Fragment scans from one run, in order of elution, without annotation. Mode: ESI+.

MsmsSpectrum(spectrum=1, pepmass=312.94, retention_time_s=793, mz=[304.2498,303.3303,295.1144,294.2371,284.8073,279.8945,277.0079,275.0514,271.1730,267.2830,263.7196,252.9575,237.7537,230.2763,229.2819,200.9075,199.1700,188.2218,185.0924,178.0605,177.0785,174.1871,158.9975,149.0837,146.9239,137.8969,120.9917,90.9778], RelativeIntensity=[6,5,31,35,6,6,5,9,57,7,5,8,14,5,4,5,13,5,5,5,9,5,5,100,6,6,5,20])

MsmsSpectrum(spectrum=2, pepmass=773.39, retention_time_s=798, mz=[755.3757,754.3768,741.5116,740.4678,739.8345,645.3032,547.2915,546.2083,545.2844,529.4496,528.2920,527.2706,376.1276,375.0345,374.0536,357.1103], RelativeIntensity=[11,33,28,85,16,3,24,100,52,3,11,4,4,14,17,2])

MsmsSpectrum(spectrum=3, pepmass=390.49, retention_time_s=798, mz=[381.1016,375.0323,373.3377,372.1932,359.1702,358.2501,355.3067,354.3088,352.0665,347.3495,341.4018,340.7283,337.2242,330.7996,329.9863,328.1971,315.9323,313.1499,307.9956,295.2471,282.9341,273.1855,271.3257,267.0337,253.1764,244.0797,237.0943,206.1057], RelativeIntensity=[5,5,100,35,14,18,6,8,6,5,16,17,5,17,9,4,11,5,8,16,6,7,5,4,7,5,4,7])

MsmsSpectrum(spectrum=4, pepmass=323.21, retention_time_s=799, mz=[313.9148,305.1194,292.2462,200.0398,169.0001,166.0701,150.9700,141.0588,134.9907,109.0713], RelativeIntensity=[2,5,2,28,70,100,27,3,61,2])

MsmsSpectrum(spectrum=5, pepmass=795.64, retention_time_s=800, mz=[763.3997,762.6962,752.4164,750.3344,738.4769,737.5170,736.7535,735.9637,722.3910,710.7057,696.6404,695.5122,694.5212,689.5153,688.6573,679.5402,678.4570,677.4236,676.4236,673.4602,672.5100,569.3782,568.3657,537.4366,536.4009,535.4746,534.4364,533.4318], RelativeIntensity=[11,4,4,4,32,100,50,13,4,4,4,6,4,8,4,13,60,18,4,6,4,13,11,13,10,10,13,11])

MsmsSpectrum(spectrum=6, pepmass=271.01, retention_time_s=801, mz=[256.1899,254.2717,253.2437,247.9409,243.1521,241.0784,239.1150,235.2222,228.0794,226.9877,226.2061,225.1376,216.1982,211.0724,209.1363,205.1284,199.0710,197.0814,189.1423,187.1013,185.1291,183.0364,171.0620,169.1180,160.9762,147.1063,135.1052,109.0636], RelativeIntensity=[62,13,67,3,100,9,3,5,4,5,65,13,5,9,4,4,3,6,5,3,6,9,6,7,3,5,6,5])

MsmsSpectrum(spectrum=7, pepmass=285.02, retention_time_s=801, mz=[276.2300,271.0457,270.0811,267.1563,257.3099,252.8292,247.2717,243.2677,242.1027,241.0303,240.2469,239.1576,235.2029,223.0200,219.0966,200.9888,177.1590,174.9933,172.9898,158.8609,155.1879,145.0379,139.0043,137.0084,135.0098,120.8973,104.9707,88.0423], RelativeIntensity=[4,60,54,100,21,31,2,7,2,7,23,3,26,12,3,3,37,7,5,9,3,2,2,5,6,8,2,7])

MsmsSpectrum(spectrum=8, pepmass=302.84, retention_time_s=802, mz=[293.0527,285.2076,284.2424,275.3338,274.1577,273.1213,257.2463,247.1701,244.9585,244.2783,243.1748,231.0393,226.1606,217.1985,216.2631,213.2351,208.8868,206.1481,201.0527,200.1832,199.1431,189.0784,187.0447,177.0970,173.0547,161.0803,154.9496,108.9650], RelativeIntensity=[11,76,23,11,82,10,44,13,6,46,100,25,8,19,7,11,25,9,6,7,9,9,24,26,6,9,12,6])

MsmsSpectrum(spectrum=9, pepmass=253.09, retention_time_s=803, mz=[235.1211,225.2072,217.2503,211.0689,209.0781,207.0823,197.0113,195.1529,188.8045,181.0919,177.1569,169.0705,155.1275,147.0442,123.0383,121.0949,109.1427,95.0447], RelativeIntensity=[100,64,32,2,2,8,12,16,2,7,6,6,5,4,7,2,6,4])

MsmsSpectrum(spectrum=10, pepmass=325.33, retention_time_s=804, mz=[307.2432,294.6782,293.1563,289.2372,287.1932,271.2502,253.0948,225.2856,215.2393,205.2410,201.9663,201.0274,189.0647,180.9683,171.0493,169.1317,168.1587,167.0940,166.0330,153.0895,152.1944,149.0868,145.0240,143.1592,135.9499,135.1364,133.0058,108.9723], RelativeIntensity=[100,7,13,31,12,12,7,8,10,6,12,12,7,6,74,11,6,8,89,6,5,7,8,5,11,29,8,12])

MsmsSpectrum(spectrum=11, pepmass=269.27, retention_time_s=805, mz=[255.2188,254.2209,250.9878,248.9016,245.9508,240.9522,240.2298,239.2593,237.2058,235.2775,225.9919,225.0209,213.2317,211.0441,209.8851,209.1991,199.0897,197.1149,184.0319,177.8698,172.9514,170.9904,169.1241,166.1922,165.0159,137.9948,134.8470,132.9436], RelativeIntensity=[27,13,49,16,7,17,14,9,100,15,12,7,10,9,18,13,8,25,7,25,15,20,13,9,6,23,12,9])

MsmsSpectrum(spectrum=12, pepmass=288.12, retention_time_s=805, mz=[271.2551,270.1866,269.1228,258.9434,256.1290,250.1951,243.9028,230.1477,227.1884,220.9809,211.7966,207.1135,204.1506,202.9756,190.2027,187.9150,184.8642,178.0608,176.9465,175.0169,166.2001,163.0332,146.1766,121.8532], RelativeIntensity=[8,33,12,14,17,23,4,3,24,4,4,9,6,100,6,4,6,18,60,28,3,13,2,6])

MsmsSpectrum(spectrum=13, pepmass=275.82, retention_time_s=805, mz=[258.1055,257.1726,239.9884,239.2119,229.1515,212.9694,211.2529,209.1656,196.9921,183.1617,174.9493,173.8586,173.2160,171.0858,161.1264,160.1389,159.1067,157.1213,148.0433,147.0621,144.9806,133.0608,130.9944,118.9163,117.0951,105.0971,95.0377,91.0229], RelativeIntensity=[32,100,17,51,36,6,16,6,30,24,14,9,54,28,74,12,80,12,7,61,33,47,24,59,12,14,12,20])

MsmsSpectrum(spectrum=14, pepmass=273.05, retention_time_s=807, mz=[257.9995,255.2092,245.0766,229.2873,226.8891,215.0644,213.2635,211.0992,206.0731,205.0840,203.0863,199.1638,196.9302,189.0197,187.9856,185.1425,181.2340,171.1390,158.9647,145.1599,143.1151,141.0929,134.9282,132.9976,130.9769,117.0718,100.0499,85.9568], RelativeIntensity=[6,100,10,8,59,9,37,16,8,52,18,10,6,14,76,12,7,18,7,24,9,8,6,6,7,6,5,11])

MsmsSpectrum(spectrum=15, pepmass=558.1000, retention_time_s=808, mz=[541.4641,540.3699,539.3218,530.5476,526.5458,522.4109,520.9298,477.4504,371.3099,354.2083,340.2303,318.0533,241.0125], RelativeIntensity=[2,4,10,2,2,4,2,4,2,100,23,11,4])

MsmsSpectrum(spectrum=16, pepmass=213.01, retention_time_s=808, mz=[200.9737,195.2155,181.9239,176.9993,173.2193,159.0045,157.1779,154.0333,142.8908,135.1306,133.0868,131.0818,130.1279,107.0985,95.1159,78.9696,71.0387], RelativeIntensity=[41,100,13,51,9,15,46,17,52,29,49,25,11,53,5,7,10])

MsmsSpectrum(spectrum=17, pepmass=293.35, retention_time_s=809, mz=[284.2438,278.6942,276.2353,275.1685,261.3042,260.2485,253.1950,239.1172,237.1196,232.8889,231.0896,223.1897,179.0460,177.0620,165.0729,163.0889,160.1964,159.1366,151.1429,149.1205,146.8704,136.9667,88.9207], RelativeIntensity=[5,3,15,100,11,3,4,3,5,5,4,3,5,4,2,3,2,3,3,3,2,3,8])

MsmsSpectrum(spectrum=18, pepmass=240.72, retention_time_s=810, mz=[226.0209,224.8391,224.1684,223.2504,222.0572,213.2712,211.0016,207.8976,196.9835,196.1008,191.0927,180.1122,171.2054,169.9703,169.2205,166.0210,162.9954,159.0506,158.1186,147.1239,141.1140,135.1036,133.8388,133.0016,130.1752,123.0375,110.9860,105.0333], RelativeIntensity=[9,10,7,100,22,17,4,12,10,19,6,12,16,5,3,9,5,7,19,4,10,13,2,30,7,12,6,7])

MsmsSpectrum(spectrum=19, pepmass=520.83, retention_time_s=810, mz=[503.4413,502.1875,494.4352,491.4309,488.3679,484.9673,483.0215,481.9929,473.9507,460.5146,456.4952,455.6753,439.2412,435.4411,430.4336,413.1830,407.3324,405.6598,404.8040,403.3589,400.1979,385.1613,377.0715,365.4119,354.1061,322.0239,298.3484,164.9609], RelativeIntensity=[37,73,12,21,24,100,14,13,16,33,10,25,36,12,10,14,47,17,40,55,9,62,17,9,10,18,16,10])

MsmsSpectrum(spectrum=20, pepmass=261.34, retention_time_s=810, mz=[250.9580,247.2992,243.1964,232.1084,225.2530,219.1159,215.1116,206.0630,205.1217,203.1866,201.2233,199.1584,189.2129,187.1312,185.0287,176.9999,175.1361,169.0442,161.1299,158.9452,149.0948,147.0314,145.0651,131.9398,119.0140,115.0266,112.9843,85.0387], RelativeIntensity=[4,9,100,7,40,7,37,5,27,20,18,15,4,20,5,5,8,4,18,6,11,54,3,4,12,6,36,21])

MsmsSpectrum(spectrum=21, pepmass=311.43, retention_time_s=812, mz=[296.7089,294.3040,293.1573,280.1218,279.3065,277.1416,275.2802,273.1119,270.7118,269.2224,257.0161,254.9167,253.7692,250.9479,242.0775,240.9529,219.2661,191.2413,185.9884,185.0083,178.9006,174.9281,166.0452,160.7991,153.0419,133.0357,122.0560,119.1201], RelativeIntensity=[4,12,100,2,16,4,41,10,7,10,4,6,4,6,3,6,3,4,3,5,4,8,4,5,4,5,2,3])

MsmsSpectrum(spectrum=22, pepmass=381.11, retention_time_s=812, mz=[365.3643,364.4129,363.2227,362.3374,349.3584,348.3575,345.2038,325.3147,267.2019,264.9462,261.0545,246.0626,237.1342,227.1710,220.7589,213.0161,207.0312,205.9598,204.9909,201.0597,198.9190,190.0550,189.1029,188.0717,185.1397,173.1478,163.0449,157.0845], RelativeIntensity=[5,100,8,6,5,39,17,6,4,3,3,3,4,4,8,7,17,11,14,3,3,4,10,14,3,13,4,3])

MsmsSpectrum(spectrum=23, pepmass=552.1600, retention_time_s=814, mz=[534.2844,355.0790,345.0124,337.1056,319.1392,281.2871,245.0495], RelativeIntensity=[4,100,39,14,2,2,2])

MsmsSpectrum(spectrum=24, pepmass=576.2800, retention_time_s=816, mz=[513.4053,512.3337,511.3777,510.3672], RelativeIntensity=[5,100,40,18])

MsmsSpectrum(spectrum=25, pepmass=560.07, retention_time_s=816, mz=[372.2618,371.1320,355.2225,354.0770,342.2636,341.1426,340.1670,320.0771,319.0856,318.1935,242.1158,240.9771,221.0881,220.0370,218.9738,189.0212,188.1418], RelativeIntensity=[6,4,16,12,12,100,86,10,29,25,9,13,3,7,12,2,3])

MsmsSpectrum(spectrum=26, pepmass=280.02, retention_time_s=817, mz=[241.0850,227.0819,219.0713,206.1439,204.9975,189.1118,188.0139,141.9244,100.0931], RelativeIntensity=[4,11,4,4,37,12,100,2,17])

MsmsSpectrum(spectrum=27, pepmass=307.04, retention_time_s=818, mz=[305.1934,298.1224,289.1578,275.1595,271.1851,257.3005,250.0874,249.2004,247.2773,243.2782,239.2474,235.0968,232.2923,221.1706,218.2372,206.9837,204.9375,202.8032,196.9415,193.0427,186.9102,181.1185,177.1480,164.8994,155.9239,149.1087,133.1190,113.0035], RelativeIntensity=[6,6,100,71,12,11,6,7,5,7,5,4,4,8,5,4,5,6,9,4,4,7,6,6,4,6,4,5])

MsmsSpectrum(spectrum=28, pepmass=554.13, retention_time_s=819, mz=[536.1993,535.1323,357.0707,356.1144,355.0962,347.0926,346.0784,345.0111,339.0284,338.0547,337.0621,321.2701,281.1367,245.1023,198.0068], RelativeIntensity=[4,3,100,31,20,8,12,38,18,5,4,2,4,3,3])

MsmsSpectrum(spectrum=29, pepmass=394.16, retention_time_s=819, mz=[385.0171,384.2331,379.1683,377.9311,377.2511,374.2516,372.1756,369.0179,368.2319,362.2924,356.2676,292.0606,291.2327,280.3363,231.0420,228.1140,226.9821,206.9715,206.0315,205.0037,199.0803,190.0611,189.0094,187.9713,186.1840,171.2017,170.0509,138.0376], RelativeIntensity=[10,26,3,64,100,2,4,9,12,9,5,3,7,6,2,4,28,3,7,61,9,5,13,88,5,7,74,15])

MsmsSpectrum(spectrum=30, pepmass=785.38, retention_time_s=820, mz=[753.5717,752.9629,658.3312,559.1611,374.1158], RelativeIntensity=[100,14,3,98,14])

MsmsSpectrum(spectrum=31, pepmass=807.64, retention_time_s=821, mz=[776.5677,775.5577,764.3530,762.5071,750.4893,749.4293,734.4557,723.5229,722.6095,709.5546,708.4307,706.4885,702.6136,701.4709,691.5157,690.4693,686.5216,685.5024,658.4934,582.5052,581.4307,550.3770,549.4026,548.6631,547.4474,520.2310,489.3581,480.2773], RelativeIntensity=[5,11,2,3,43,100,4,3,5,3,5,4,3,10,22,55,3,8,2,4,12,7,15,7,16,3,2,4])

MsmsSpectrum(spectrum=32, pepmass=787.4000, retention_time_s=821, mz=[755.4406,754.5220,753.8665,659.2606,561.2825,560.2563,559.2659,375.1215,374.1224], RelativeIntensity=[30,100,11,3,20,90,37,9,9])

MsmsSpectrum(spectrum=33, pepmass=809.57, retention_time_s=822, mz=[777.4441,776.5258,765.4059,763.5592,752.5034,751.5028,750.4392,749.4214,735.5389,723.5487,709.5099,708.5397,707.4315,702.4658,693.4277,692.4768,691.5078,690.6677,686.5210,583.2609,582.4165,581.6823,551.3558,550.3798,549.4230,548.5361,547.5237,546.6031], RelativeIntensity=[8,14,3,4,11,48,100,15,3,6,7,3,4,8,4,25,52,16,6,4,10,6,8,17,9,15,10,3])

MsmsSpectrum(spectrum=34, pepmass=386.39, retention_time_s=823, mz=[377.3948,373.9758,370.3860,354.3723,280.2581,227.0781,212.9177,205.9892,205.0010,189.0642,187.9994,185.0393,170.1035,156.1494,124.0358], RelativeIntensity=[3,3,100,29,6,5,7,4,36,3,32,3,6,4,4])

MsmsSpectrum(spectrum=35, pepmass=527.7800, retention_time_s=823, mz=[513.1610,511.8962,509.2616,505.3181,500.4127,498.5720,496.4338,495.2922,492.8691,489.2314,484.3599,483.1375,482.2660,473.2368,468.7641,449.8458,429.4033,413.5028,409.2819,394.2376,392.1334,365.3212,356.3685,344.2852,340.2545,284.0566,202.9004,180.1341], RelativeIntensity=[7,10,39,6,7,13,38,9,8,11,9,10,25,17,54,6,12,6,7,12,9,100,6,11,27,11,6,12])

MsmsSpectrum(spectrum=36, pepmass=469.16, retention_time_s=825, mz=[459.7073,454.2779,450.9347,447.5478,442.4650,436.7276,435.6825,433.3079,431.0087,424.4172,423.2687,413.1451,397.3871,389.1017,387.2334,381.3695,378.4114,364.1151,355.2639,349.1704,340.2864,332.9930,311.1131,306.2049,291.1122,269.2070,248.9813,235.1826], RelativeIntensity=[18,18,70,17,12,30,41,100,47,13,8,40,28,37,81,12,13,13,15,93,12,25,9,22,15,13,12,12])

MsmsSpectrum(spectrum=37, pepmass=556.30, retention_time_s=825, mz=[538.1266,524.6320,520.2849,517.7744,498.3343,497.3675,496.7067,492.4079,490.3025,487.3316,457.4966,443.8639,438.7000,412.1957,380.7825,359.1777,358.1786,357.3514,348.0652,347.1011,346.2645,344.8747,341.2348,339.1106,325.6872,322.9544,266.1916,247.2849], RelativeIntensity=[26,5,11,5,4,6,3,5,4,4,5,4,4,4,4,100,34,29,8,58,11,6,12,5,3,6,4,8])

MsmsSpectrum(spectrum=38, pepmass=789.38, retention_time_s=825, mz=[757.5392,756.4567,755.7780,754.6373,563.2958,562.2659,561.3632,560.3456,559.1335,377.1128,376.1055,375.0421], RelativeIntensity=[16,100,10,2,6,59,47,17,3,4,7,3])

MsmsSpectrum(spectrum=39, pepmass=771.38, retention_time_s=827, mz=[739.4113,658.3950,559.1910,545.3477,544.6880,374.1355,360.0876], RelativeIntensity=[100,3,42,16,4,6,10])

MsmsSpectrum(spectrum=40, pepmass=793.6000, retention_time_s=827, mz=[762.6086,761.4753,736.5165,735.4871,734.4978,709.6549,708.5674,694.4621,691.5175,690.4432,688.4934,687.4126,680.5232,677.5151,676.4377,672.5562,671.4725,582.4200,581.3809,573.4053,567.4246,550.3969,549.3123,536.4539,535.3716,534.3983,533.4484,531.5289], RelativeIntensity=[18,31,36,100,10,9,21,6,7,15,8,25,18,13,41,11,21,10,31,10,6,19,54,7,14,8,32,6])

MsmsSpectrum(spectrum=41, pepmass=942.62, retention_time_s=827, mz=[925.5544,906.6234,847.3766,829.2379,828.4539,827.7195,613.1757,575.6559,491.2092,395.4646,369.0265], RelativeIntensity=[2,3,3,19,100,17,4,10,9,5,3])

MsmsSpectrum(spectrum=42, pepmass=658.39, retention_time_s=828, mz=[640.0790,627.3318,626.2620,616.2152,573.3886,559.4718,558.7552,556.4902,555.3127,554.0851,549.6017,496.0346,491.5384,465.1225,460.2771,459.3210,430.3386,298.3146,204.8828], RelativeIntensity=[8,12,84,2,3,4,4,9,100,3,8,5,5,3,5,11,2,3,10])

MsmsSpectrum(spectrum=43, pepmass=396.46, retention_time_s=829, mz=[379.9534,372.4285,365.2103,364.1158,361.0889,353.2182,325.2971,321.0435,317.3286,305.1666,281.2122,252.9628,232.0536,228.9265,227.0595,224.2299,209.1574,208.1191,206.8465,205.0104,192.8769,191.1976,190.1599,187.9962,173.0136,171.0280,169.9821,158.0815], RelativeIntensity=[24,4,39,100,7,3,3,5,4,5,5,3,4,3,13,6,5,5,9,26,13,22,3,4,10,8,19,2])

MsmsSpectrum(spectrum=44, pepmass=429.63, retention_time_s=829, mz=[412.2929,400.2660,397.3920,393.2856,372.8862,368.9155,358.7469,356.2455,350.3739,349.2727,347.2543,345.2000,337.0286,319.2589,305.1622,275.9776,275.1548,262.8989,255.2124,244.1982,237.1485,235.2364,190.8269,183.0478,131.0522], RelativeIntensity=[10,9,12,18,2,5,3,14,8,100,74,5,6,7,8,2,4,3,15,5,3,7,10,12,4])

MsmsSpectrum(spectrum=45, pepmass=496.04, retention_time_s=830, mz=[478.4058,477.1710,464.2705,459.8185,446.2354,327.2365,292.2740,260.2115,232.1422,208.1523,204.7865,187.9268,174.1109], RelativeIntensity=[6,5,100,4,7,2,49,24,6,9,5,3,3])

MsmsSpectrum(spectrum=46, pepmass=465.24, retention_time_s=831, mz=[447.2165,429.1465,427.1537,385.2480,383.2255,349.2051,347.1759,316.9772,261.3280,260.2156], RelativeIntensity=[3,100,26,11,14,12,25,4,4,3])

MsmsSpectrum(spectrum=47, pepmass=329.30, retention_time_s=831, mz=[313.7003,312.8008,311.2304,306.0897,303.1003,293.2105,290.8442,271.7663,270.3140,265.2752,260.0894,251.0453,249.7817,228.7413,217.7486,217.0121,189.8980,166.0169,165.0235], RelativeIntensity=[15,26,100,3,6,14,6,7,3,6,10,8,4,10,3,2,3,7,4])

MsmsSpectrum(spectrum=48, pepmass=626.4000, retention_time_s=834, mz=[609.5184,605.9296,595.6277,594.4011,591.1631,590.0446,587.0341,584.4539,583.1721,580.5440,558.3627,555.3223,511.2284,491.5011,490.0950,480.3354,459.2819,446.4439,430.3595,427.5152,422.9419,413.1663,390.9896,386.2893,370.2434,336.1402,273.9647,221.8177], RelativeIntensity=[6,15,5,9,4,13,7,24,5,8,8,100,6,17,5,7,25,6,6,7,5,8,6,5,4,8,6,5])

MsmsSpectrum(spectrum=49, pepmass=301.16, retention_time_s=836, mz=[292.0211,283.3347,273.1945,269.1400,268.2003,259.1981,257.1057,239.2945,219.2447,210.8608,207.1145,202.8862,201.0660,189.1826,185.0288,171.1157,168.9717,165.9039,163.0129,156.8396,145.0601,123.0662], RelativeIntensity=[18,100,7,24,6,14,8,5,3,16,5,14,5,5,8,3,3,4,12,4,4,3])

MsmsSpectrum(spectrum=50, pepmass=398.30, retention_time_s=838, mz=[391.0462,389.2209,381.2570,380.3783,367.1007,366.3830,363.4028,356.8213,353.9586,353.2625,345.0378,340.4153,339.7341,325.2715,317.3105,308.0167,299.2455,271.8769,268.9436,258.2645,253.8082,238.2639,213.9011,200.0890,186.2367,183.0739,154.0862,137.0951], RelativeIntensity=[20,77,67,24,71,38,80,24,19,24,16,28,65,51,100,42,52,94,35,67,19,29,25,64,20,37,41,33])

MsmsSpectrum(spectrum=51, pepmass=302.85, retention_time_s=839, mz=[288.3040,285.1357,284.1987,279.1776,276.3123,274.7824,274.1777,273.2959,271.2580,267.2671,265.2380,261.3109,259.1833,257.2851,244.2981,243.1937,229.0498,219.0447,217.1591,215.1914,214.2456,213.2050,202.8792,193.0425,167.1496,147.1060,146.0356,133.1407], RelativeIntensity=[36,100,14,24,14,7,11,11,22,40,8,24,8,43,20,9,25,11,18,35,8,29,25,22,21,21,23,15])

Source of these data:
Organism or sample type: Hyalidium penicilliforme
MS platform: LTQ Advantage Max spectrometer
Study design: Cyanobacterial strains identified as Hyalidium penicilliforme were profiled by mass spectrometry, apparently for molecular networking.
Method: LTQ Advantage Max
Title: Cyanobacteria, Hyalidium penicilliforme
